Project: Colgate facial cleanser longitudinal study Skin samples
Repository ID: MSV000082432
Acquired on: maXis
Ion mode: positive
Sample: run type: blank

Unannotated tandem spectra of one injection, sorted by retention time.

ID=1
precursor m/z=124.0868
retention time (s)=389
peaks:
124.0881 (I=100.0) | 124.0391 (I=8.9) | 123.0898 (I=11.1)

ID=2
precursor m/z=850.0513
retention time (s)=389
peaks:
850.0536 (I=27.3) | 810.0245 (I=8.1) | 808.9950 (I=13.8) | 808.0045 (I=100.0) | 675.9941 (I=13.1)
563.9661 (I=14.5) | 543.9650 (I=7.3) | 449.2440 (I=8.3) | 359.9403 (I=8.8) | 245.9394 (I=9.0)

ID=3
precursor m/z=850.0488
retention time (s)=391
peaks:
850.0522 (I=56.5) | 808.9959 (I=15.2) | 808.0026 (I=100.0) | 676.0045 (I=19.1) | 675.9656 (I=17.0)
563.9608 (I=19.1) | 543.9448 (I=9.3) | 412.9236 (I=8.0) | 411.9316 (I=11.3) | 267.0182 (I=13.4)

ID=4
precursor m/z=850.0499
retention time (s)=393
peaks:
850.0529 (I=35.0) | 809.0760 (I=7.9) | 809.0038 (I=31.0) | 808.0042 (I=100.0) | 675.9701 (I=15.5)
655.9718 (I=9.9) | 523.9525 (I=9.4) | 341.2027 (I=8.1) | 319.9272 (I=8.5) | 155.0847 (I=7.5)

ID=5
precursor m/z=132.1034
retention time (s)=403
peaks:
132.1030 (I=100.0) | 86.0964 (I=61.4)

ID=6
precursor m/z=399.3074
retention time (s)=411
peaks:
399.3051 (I=100.0) | 362.2870 (I=10.2) | 339.1683 (I=7.2) | 290.1582 (I=13.2) | 275.1952 (I=3.5)
207.1700 (I=2.8) | 169.1569 (I=10.2) | 122.0843 (I=8.4)

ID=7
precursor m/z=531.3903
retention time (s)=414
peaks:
531.3866 (I=100.0) | 529.2703 (I=4.8) | 351.1493 (I=6.0) | 329.2116 (I=9.9) | 256.9304 (I=7.3)

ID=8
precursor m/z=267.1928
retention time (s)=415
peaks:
267.1927 (I=100.0) | 211.0928 (I=23.8) | 194.9673 (I=15.1)

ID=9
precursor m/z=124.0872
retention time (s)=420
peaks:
124.4204 (I=3.6) | 124.2896 (I=3.0) | 124.1088 (I=4.1) | 124.0866 (I=100.0) | 123.2491 (I=3.9)
123.1216 (I=11.6)

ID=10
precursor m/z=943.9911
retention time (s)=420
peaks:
944.0029 (I=100.0) | 941.3015 (I=5.6) | 940.6334 (I=4.7) | 893.5203 (I=8.7) | 826.3977 (I=4.9)
748.7593 (I=3.8) | 634.9100 (I=7.6) | 365.2380 (I=7.6) | 261.1141 (I=15.4) | 215.0292 (I=7.6)

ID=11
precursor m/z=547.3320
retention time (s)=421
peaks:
509.2773 (I=27.7) | 488.2967 (I=32.7) | 487.2971 (I=100.0) | 432.2509 (I=22.5) | 431.2300 (I=35.6)
376.1700 (I=26.4) | 375.1696 (I=65.5) | 320.1150 (I=18.4) | 319.1123 (I=47.4) | 263.0408 (I=22.1)

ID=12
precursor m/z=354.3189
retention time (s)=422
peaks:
354.3176 (I=100.0) | 349.3167 (I=15.0) | 337.1711 (I=25.5) | 332.3001 (I=23.6) | 331.3037 (I=99.6)
295.1908 (I=16.1) | 95.0150 (I=28.5)

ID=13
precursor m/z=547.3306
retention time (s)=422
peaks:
509.2870 (I=61.2) | 489.3066 (I=24.8) | 488.2977 (I=27.2) | 487.3012 (I=59.2) | 432.2358 (I=32.5)
431.2250 (I=40.3) | 376.1688 (I=22.3) | 375.1654 (I=100.0) | 319.1100 (I=29.6) | 263.0467 (I=55.8)

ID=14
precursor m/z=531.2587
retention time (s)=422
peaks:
531.2623 (I=100.0) | 488.2982 (I=7.9) | 487.2874 (I=11.5) | 431.2189 (I=18.3) | 393.1835 (I=6.0)
352.9049 (I=5.2) | 330.9562 (I=9.3) | 327.1933 (I=14.8) | 173.0843 (I=19.7)

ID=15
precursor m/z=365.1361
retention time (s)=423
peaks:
365.1359 (I=100.0) | 363.3179 (I=9.5) | 363.2762 (I=11.8) | 335.1852 (I=7.6) | 310.2099 (I=8.2)
309.1300 (I=8.3) | 307.1870 (I=10.1) | 234.0921 (I=11.5) | 209.1321 (I=7.8) | 123.0853 (I=15.8)

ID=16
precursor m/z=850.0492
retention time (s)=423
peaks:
850.0542 (I=25.2) | 809.0038 (I=18.8) | 808.0092 (I=100.0) | 767.4744 (I=8.8) | 676.0007 (I=22.3)
655.9729 (I=14.5) | 543.9678 (I=11.4) | 359.9403 (I=8.7) | 319.9254 (I=11.4) | 245.9356 (I=16.7)

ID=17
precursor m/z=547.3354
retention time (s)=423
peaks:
547.3334 (I=14.1) | 510.2689 (I=19.4) | 509.2838 (I=47.8) | 488.2976 (I=19.4) | 487.3009 (I=100.0)
431.2354 (I=42.9) | 376.1702 (I=18.1) | 375.1763 (I=98.0) | 319.1140 (I=17.7) | 263.0420 (I=15.3)

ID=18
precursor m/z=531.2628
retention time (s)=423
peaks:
531.2634 (I=100.0) | 489.2943 (I=10.2) | 487.2861 (I=15.9) | 431.2445 (I=8.2) | 388.9546 (I=9.6)
319.1062 (I=39.4) | 275.2088 (I=15.6) | 263.0545 (I=17.8) | 221.1113 (I=15.9) | 215.0129 (I=19.0)

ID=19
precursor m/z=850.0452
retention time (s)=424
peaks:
850.0421 (I=15.0) | 809.9905 (I=12.2) | 809.0096 (I=21.8) | 808.0024 (I=100.0) | 675.9789 (I=25.4)
523.9738 (I=15.0) | 432.9398 (I=11.3) | 339.9344 (I=11.0) | 299.2555 (I=9.9) | 153.9869 (I=11.2)

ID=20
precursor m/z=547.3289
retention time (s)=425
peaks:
545.3536 (I=21.6) | 509.2915 (I=58.9) | 488.3012 (I=41.8) | 487.3011 (I=91.8) | 453.9832 (I=25.5)
431.2392 (I=27.0) | 375.1735 (I=100.0) | 319.1096 (I=44.3) | 247.9319 (I=21.3) | 223.0917 (I=25.5)

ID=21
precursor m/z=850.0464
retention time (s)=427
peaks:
809.0125 (I=27.2) | 807.9954 (I=100.0) | 675.9740 (I=17.6) | 565.0530 (I=6.7) | 431.9560 (I=9.7)
381.1968 (I=7.0) | 359.9547 (I=8.5) | 340.9245 (I=7.9) | 275.1538 (I=7.3) | 164.0284 (I=7.6)

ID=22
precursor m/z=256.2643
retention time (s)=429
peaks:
237.2184 (I=71.8) | 220.2121 (I=31.8) | 217.0807 (I=52.9) | 154.1318 (I=38.8) | 109.0991 (I=100.0)
97.0993 (I=70.6) | 86.1013 (I=72.9)

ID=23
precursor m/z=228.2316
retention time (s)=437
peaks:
228.2354 (I=100.0) | 212.1596 (I=5.5) | 163.1470 (I=9.2) | 104.0861 (I=16.9)

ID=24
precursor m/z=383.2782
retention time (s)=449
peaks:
381.2610 (I=100.0) | 359.3271 (I=50.7) | 327.1765 (I=38.0) | 325.0815 (I=35.8) | 312.0542 (I=35.8)
311.1013 (I=35.8) | 307.1591 (I=38.0) | 279.1104 (I=36.6) | 251.1158 (I=49.2) | 154.0910 (I=60.4)

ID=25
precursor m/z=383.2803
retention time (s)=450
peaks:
383.2812 (I=100.0) | 381.2752 (I=33.6) | 381.1872 (I=17.4) | 363.2996 (I=15.4) | 286.8880 (I=18.9)
262.9253 (I=22.0) | 210.1542 (I=20.1) | 179.1448 (I=22.4) | 179.0985 (I=19.7) | 93.0662 (I=21.6)

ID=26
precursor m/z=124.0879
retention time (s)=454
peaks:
124.5331 (I=1.0) | 124.0872 (I=100.0) | 124.0391 (I=10.2) | 123.0361 (I=3.7)

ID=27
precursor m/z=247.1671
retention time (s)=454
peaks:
247.1686 (I=69.0) | 206.1413 (I=16.9) | 187.0962 (I=11.9) | 165.1121 (I=24.0) | 124.0850 (I=100.0)

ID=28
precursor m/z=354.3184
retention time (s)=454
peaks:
354.3191 (I=72.9) | 331.3054 (I=100.0) | 308.9093 (I=23.1) | 306.9997 (I=18.1) | 297.1095 (I=13.7)
277.1007 (I=17.1) | 265.8456 (I=19.1) | 103.0554 (I=21.4) | 101.0410 (I=20.4) | 77.0056 (I=20.4)

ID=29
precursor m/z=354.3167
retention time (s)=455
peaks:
354.3180 (I=100.0) | 352.2084 (I=16.6) | 331.2968 (I=83.8) | 313.2993 (I=22.1) | 313.1664 (I=20.7)
161.1012 (I=31.7) | 147.0888 (I=24.1) | 131.0893 (I=23.8) | 125.0780 (I=18.6) | 89.0422 (I=20.0)

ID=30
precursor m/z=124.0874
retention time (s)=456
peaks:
124.0893 (I=100.0) | 107.0619 (I=11.3)
